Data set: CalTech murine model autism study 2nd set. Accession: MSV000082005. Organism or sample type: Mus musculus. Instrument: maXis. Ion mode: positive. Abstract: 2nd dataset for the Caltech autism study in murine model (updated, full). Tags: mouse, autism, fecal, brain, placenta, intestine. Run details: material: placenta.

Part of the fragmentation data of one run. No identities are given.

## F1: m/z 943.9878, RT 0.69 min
strong (>30%): 123.0652 161.0191 206.9882 308.0704 395.0593 437.4154 512.9702 555.6578 559.8530 638.8325 657.1260 674.4536 677.3827 682.0959 764.0005 778.5017 786.3851 824.8301

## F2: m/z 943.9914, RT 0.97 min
strong (>30%): 943.9992
medium (5-30%): 276.9822 457.4665 480.7634 509.8983 558.3462 588.8469 625.1293 696.8408 699.5099 702.9507 754.7424 800.3275 804.4935 810.9089 876.8136 897.3035 941.2686

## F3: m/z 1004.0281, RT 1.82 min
strong (>30%): 943.9995
medium (5-30%): 83.0206 134.9996 443.2411 520.7001 540.0182 607.5109 629.2461 688.8692 726.8328 753.2352 771.8522 797.1677 864.3579 866.7560 921.9961 944.9831 946.0107

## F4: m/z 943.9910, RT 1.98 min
strong (>30%): 943.9885
medium (5-30%): 201.9572 300.9691 406.8885 433.8925 441.9817 619.3712 629.0989 680.2852 699.7096 705.4648 744.8661 771.9332 783.4090 783.8388 800.3929 811.9011 864.3699

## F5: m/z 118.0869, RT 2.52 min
strong (>30%): 118.0865
medium (5-30%): 99.9464

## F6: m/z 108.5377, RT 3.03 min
strong (>30%): 87.0051 98.5124
medium (5-30%): 96.0095 98.4969 101.5074
weak (<5%): 107.0180

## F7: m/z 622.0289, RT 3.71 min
strong (>30%): 622.0304
medium (5-30%): 287.9445 331.9514 352.9396 477.9754 540.0051 558.0143
weak (<5%): 242.9395 274.9297 289.9455 333.9527 372.9532 393.9621 411.9724 413.9742 433.4223 456.9742 519.1735

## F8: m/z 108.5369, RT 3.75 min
strong (>30%): 98.5115
medium (5-30%): 87.0050 90.9456 96.0105 97.5178

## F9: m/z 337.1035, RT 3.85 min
strong (>30%): 337.0997
medium (5-30%): 177.0144 203.0212 215.0997 232.1156 239.0457 256.3175 261.0653 261.1425 263.9926 280.0258 285.0560 317.0151 317.1966 319.2925 328.9829 331.2102

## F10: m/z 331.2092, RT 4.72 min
strong (>30%): 331.2089
medium (5-30%): 76.0299 127.1144 140.0105 148.9033 149.0587 157.9816 163.0235 171.1021 221.0062 229.9941 239.0958 256.0042 258.0109 260.9451 263.0181 265.1696 288.9824

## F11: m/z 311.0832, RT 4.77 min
strong (>30%): 156.0139 156.0778 264.0005
medium (5-30%): 94.0633 108.0502 131.0038 132.9297 146.9965 151.0759 188.0309 219.9912 236.0156 237.9937 240.0512 245.1081 257.0582 273.9918 309.1273

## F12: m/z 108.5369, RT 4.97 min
strong (>30%): 96.0097 98.5121
medium (5-30%): 81.0335 105.5177

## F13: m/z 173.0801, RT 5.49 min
strong (>30%): 150.0127 173.0802
medium (5-30%): 85.0277 100.9904 113.0214 115.9302 122.0178 141.1079 146.9894 148.9530 149.9369 150.9442 167.9489

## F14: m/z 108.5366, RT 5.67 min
strong (>30%): 87.0051 94.0170 95.0122 96.0113
medium (5-30%): 77.9988

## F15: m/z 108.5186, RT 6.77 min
strong (>30%): 87.0050 87.0883 96.0078 105.0163

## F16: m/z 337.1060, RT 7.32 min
strong (>30%): 337.1057
medium (5-30%): 75.0056 76.8890 122.0998 135.0006 166.8741 192.9726 233.1527 244.1089 252.9028 264.0201 275.8879 277.9257 291.0822 309.1505 322.1025 335.2155 335.2476

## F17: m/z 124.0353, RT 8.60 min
strong (>30%): 96.0490 113.9619 116.0037

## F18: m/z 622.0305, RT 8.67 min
strong (>30%): 622.0256
medium (5-30%): 176.9971 269.9346 289.9409 290.9267 323.9712 334.9985 349.9424 381.2061 540.0021 540.0381 552.8024 619.3685
weak (<5%): 164.9570 167.0679 191.9090 204.9556 459.5055

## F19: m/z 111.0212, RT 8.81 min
strong (>30%): 97.0103 109.0190
medium (5-30%): 88.0071 88.0228 89.0035 91.0082 98.0098 98.9980 99.0148 100.0151 106.0151 106.0359 107.0187 111.0189
weak (<5%): 87.0061

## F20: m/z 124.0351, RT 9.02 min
strong (>30%): 84.9592 96.0482 124.0381

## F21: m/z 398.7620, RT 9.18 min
strong (>30%): 331.2130 337.2044 355.2143
medium (5-30%): 86.0996 89.0591 116.9707 125.0003 140.0657 158.9727 231.9299 253.0561 319.1827 335.0648 338.2139 362.8636 395.0893 396.7353 398.7678

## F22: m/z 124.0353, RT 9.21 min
strong (>30%): 83.0658 98.9742 114.9656

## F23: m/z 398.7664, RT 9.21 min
strong (>30%): 337.2055
medium (5-30%): 77.0062 104.1094 115.0347 163.0184 246.1067 313.2133 318.1727 319.1922 331.2143 337.1090 338.2086 339.2081 350.2313 355.1043 358.8802 369.4002 379.3068

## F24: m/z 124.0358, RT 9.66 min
strong (>30%): 96.0414 110.9767 113.9601 116.9720 124.0370

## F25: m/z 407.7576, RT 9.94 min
strong (>30%): 97.1045 123.1155 157.1012 171.0173 181.0293 184.0694 184.0900 204.0428 331.2130 334.1762 335.1660 337.1687 338.1775 339.1715 343.7349 384.7572 395.7589 396.2725

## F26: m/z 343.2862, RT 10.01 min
strong (>30%): 184.0746
medium (5-30%): 104.1040 142.0887 144.0594 163.0820 170.8144 183.0447 185.0514 185.0808 227.0702 256.2658 263.9140 264.2468 264.2681 280.9040 341.0354 341.1730 341.2613

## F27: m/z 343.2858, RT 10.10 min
strong (>30%): 184.0728 264.2682
medium (5-30%): 123.0145 124.9081 124.9986 135.1160 140.1454 168.9862 201.0196 237.9396 256.3040 298.1843 316.0854 321.9152 337.2054 341.2422 343.2825
weak (<5%): 341.2809

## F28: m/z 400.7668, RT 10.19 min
strong (>30%): 184.0729 389.2579 389.7595
medium (5-30%): 185.0756 331.2173 337.1713 337.2088 339.2219 371.2459 378.7523 379.2566 380.2531 380.7603 387.7611 388.2552 390.2558 390.7573 391.2454

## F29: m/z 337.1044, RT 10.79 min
strong (>30%): 337.1029
medium (5-30%): 79.0558 95.0831 128.1052 139.8924 150.0703 177.1408 186.9880 212.2018 217.0470 245.8755 246.8969 305.1208 312.9129 321.3162 335.2154
weak (<5%): 153.1326

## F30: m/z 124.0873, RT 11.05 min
strong (>30%): 124.0888
medium (5-30%): 78.0346 115.9642 116.9703

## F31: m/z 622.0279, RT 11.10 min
strong (>30%): 622.0295
medium (5-30%): 175.1365 227.9931 246.9017 267.9413 369.9749 379.2274 393.9246 401.4118 455.9943 540.0015 619.3248 619.3726
weak (<5%): 133.0258 179.1278 229.9321 267.0453 292.9366

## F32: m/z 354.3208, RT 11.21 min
strong (>30%): 184.0739 264.2713 331.3059 354.3171
medium (5-30%): 117.0755 118.0747 121.1093 125.0004 168.8912 172.0363 184.0488 239.2266 265.2738 313.2866 332.3025 343.2813 344.2871 351.8294

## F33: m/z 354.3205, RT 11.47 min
strong (>30%): 184.0772 331.3013 332.3065
medium (5-30%): 75.0248 81.0723 93.0371 95.0174 113.0683 125.0001 131.0902 243.0818 264.2693 295.2947 333.1625 337.2275 339.1373 343.2862 349.3236

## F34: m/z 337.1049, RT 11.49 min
strong (>30%): 298.3058 337.1050
medium (5-30%): 171.0369 177.0189 188.8759 253.0747 298.7172 299.3082 321.3112 335.3170
weak (<5%): 335.1391 335.2138

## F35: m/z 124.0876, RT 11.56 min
strong (>30%): 124.0879
medium (5-30%): 80.0500

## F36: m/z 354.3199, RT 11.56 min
strong (>30%): 184.0748 264.2726
medium (5-30%): 101.0641 103.0438 117.0733 125.0015 129.0720 147.0835 155.1245 185.0836 208.2078 225.1972 234.1915 263.2570 313.2894 331.2974 333.6905 350.7825

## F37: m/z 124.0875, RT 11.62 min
strong (>30%): 124.0876
medium (5-30%): 96.0861 115.9637

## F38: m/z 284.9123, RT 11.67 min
strong (>30%): 86.1057 215.8890 228.9020 233.8983 251.9097 261.8967 279.9030 281.9034
medium (5-30%): 83.0471 133.1039 133.9765 182.8767 210.8792 238.8775 242.2755 258.9048 275.9114 283.2437

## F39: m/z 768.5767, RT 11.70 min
strong (>30%): 184.0741
medium (5-30%): 124.9994 185.0779 625.5219 626.5189 765.5657 766.5402
weak (<5%): 184.0415 341.3065 356.2970 627.5222 764.5527

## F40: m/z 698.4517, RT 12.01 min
strong (>30%): 184.0736 698.4507
medium (5-30%): 87.0449 203.1328 311.2640 339.2908 695.9758 696.4736
weak (<5%): 253.0795 279.2686 299.1490 313.2678 337.2844 364.2590 559.5097 560.5002 675.5001 675.9478

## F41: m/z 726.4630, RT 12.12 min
strong (>30%): 685.4376 686.4395
medium (5-30%): 439.2051 495.2668 663.4547 664.4589 687.4434
weak (<5%): 87.0429 184.0721 361.2784 383.1404 496.2708 551.3253 552.3230 607.3942 608.3888 724.5115

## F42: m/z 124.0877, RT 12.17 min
strong (>30%): 124.0874
medium (5-30%): 123.0565 123.0867 123.9691 124.0423

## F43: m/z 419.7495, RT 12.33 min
strong (>30%): 86.0969 184.0743 358.1709 361.1705 362.1711
medium (5-30%): 102.0958 140.9861 163.0125 166.9995 181.0231 189.0056 200.9996 211.0034 211.0291 223.0309 249.0428 263.0585 337.1619

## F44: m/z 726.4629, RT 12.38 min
strong (>30%): 685.4357 686.4395
medium (5-30%): 184.0750 495.2674 607.3890 663.4517 664.4541 687.4385
weak (<5%): 339.2899 439.2077 496.2668 551.3317 608.3922 724.5098

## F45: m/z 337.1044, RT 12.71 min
strong (>30%): 337.1037
medium (5-30%): 86.0175 118.0936 119.0158 168.1506 172.9926 197.0321 214.0997 241.0764 266.2607 269.1302 275.2202 288.0579 310.8672 324.7347 334.9076 335.2181

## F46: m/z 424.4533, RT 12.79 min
strong (>30%): 424.4503
weak (<5%): 102.0956 154.0020 155.0130 167.0576 184.0220 199.0252 200.1994 228.2357 229.2327 235.1348 241.0493 256.2644 272.1144 310.0762 337.1747 339.1646 357.1939

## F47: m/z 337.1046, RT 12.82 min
strong (>30%): 337.1046
medium (5-30%): 81.0676 99.0277 141.1271 175.9847 181.8008 205.1251 205.1778 230.9801 231.2039 231.8453 251.7415 267.1115 278.1752 306.3242 308.8984 311.1409 335.0868

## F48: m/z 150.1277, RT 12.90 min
strong (>30%): 150.1316
medium (5-30%): 91.0573 102.0563 110.0856 117.9594 126.0214 135.1059

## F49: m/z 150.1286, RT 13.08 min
strong (>30%): 150.1301
medium (5-30%): 116.9733 121.0236
weak (<5%): 110.0816 132.1032

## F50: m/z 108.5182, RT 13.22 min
strong (>30%): 97.0100 98.0147 106.0088
medium (5-30%): 88.0039 98.1023 107.0156

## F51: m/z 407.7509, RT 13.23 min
strong (>30%): 86.0978 184.0741 189.0056 337.1687 407.7504
medium (5-30%): 124.9989 163.0166 169.0159 171.0328 174.9877 185.0128 191.0002 225.0403 253.0738 258.0051 334.1741 339.1566 352.1874

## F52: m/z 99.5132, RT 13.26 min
strong (>30%): 88.0058 97.0100
medium (5-30%): 87.9875 88.9991 96.9814 97.0994 98.0045
weak (<5%): 77.9308 88.0670 91.0075 92.9504 94.9425

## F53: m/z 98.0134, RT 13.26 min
strong (>30%): 74.9399 79.0005 83.9984 88.0047 98.0164
medium (5-30%): 88.0306

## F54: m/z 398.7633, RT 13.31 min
strong (>30%): 337.2059 398.7638
medium (5-30%): 86.0955 163.0143 313.2062 319.1957 331.2192 332.2144 338.2065 339.2175 355.2225 356.2198
weak (<5%): 125.0001 184.0701 216.9742 239.2321 349.2231 357.2357

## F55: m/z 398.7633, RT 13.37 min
strong (>30%): 337.2044 398.7620
medium (5-30%): 163.0149 313.2025 319.1981 331.2177 337.1452 338.2091 339.2246 355.2174
weak (<5%): 124.9982 184.0749 329.2025 332.2133 335.1972 349.2242 357.2304 360.2159

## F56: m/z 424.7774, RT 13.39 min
strong (>30%): 343.1934 361.2087 424.7787
medium (5-30%): 86.0993 162.9450 163.0175 284.9238 307.1096 313.2041 326.3561 331.2219 337.2057 341.2381 344.2020 362.1992 395.7650 399.2582 407.7653

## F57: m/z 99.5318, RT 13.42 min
strong (>30%): 87.0033 88.0043 88.0241 96.0108 97.0100
medium (5-30%): 89.0068 98.0090

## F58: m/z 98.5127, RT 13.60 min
strong (>30%): 87.0056 96.0103
medium (5-30%): 95.0105 97.0105
weak (<5%): 78.0004 88.0119 90.0106 90.9483

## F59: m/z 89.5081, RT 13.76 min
strong (>30%): 87.0050
weak (<5%): 78.0006 86.0059

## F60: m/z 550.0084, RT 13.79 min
strong (>30%): 526.9938
medium (5-30%): 115.9599 133.9712 247.9400 480.9921 525.9982 527.4949 527.9975 538.5000 539.0007
weak (<5%): 134.9682 151.9775 229.9274 320.9232 397.3311 461.1791 523.3962 524.3596

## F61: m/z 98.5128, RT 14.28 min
strong (>30%): 87.0056 96.0078
medium (5-30%): 86.0030 87.0874 88.9488 90.9477 95.1267

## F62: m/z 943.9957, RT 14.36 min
strong (>30%): 943.9855
medium (5-30%): 158.9242 299.9408 380.2184 435.9493 502.6940 507.6896 521.6732 555.7330 659.9696 674.1423 688.2550 720.6746 747.7448 781.1537 850.7282 866.7753 873.2882

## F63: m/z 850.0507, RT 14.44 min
strong (>30%): 808.0041 850.0599
medium (5-30%): 86.9291 175.9886 187.9239 278.9587 314.8827 337.9412 411.0018 563.1772 597.1735 648.7711 652.0146 675.9775 715.8798 756.3427 808.9356 809.0157

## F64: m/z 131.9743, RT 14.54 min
strong (>30%): 86.0962 131.9753
medium (5-30%): 84.9604 93.0228 112.0277 113.9618 122.0164 126.9996

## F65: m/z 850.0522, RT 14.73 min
strong (>30%): 808.0003
medium (5-30%): 140.0646 212.9176 328.9639 411.9391 437.3248 445.7652 523.9567 543.9274 629.8154 667.8233 675.9902 677.9831 684.4855 807.9283 808.8635 808.9933 850.0577

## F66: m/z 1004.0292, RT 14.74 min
strong (>30%): 943.9909 945.0013
medium (5-30%): 83.0208 118.9824 132.9873 254.9873 470.8741 720.7556 761.2315 770.5306 770.8428 834.4148 869.2687 881.1575 884.6282 892.7896 943.7053 997.6137

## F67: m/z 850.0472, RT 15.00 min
strong (>30%): 675.9874 808.0063 809.0062 850.0464
medium (5-30%): 155.9811 175.9933 209.0025 236.9653 286.7398 299.9368 324.9239 339.9508 390.8269 411.9503 472.5126 503.9347 563.9677 655.9752
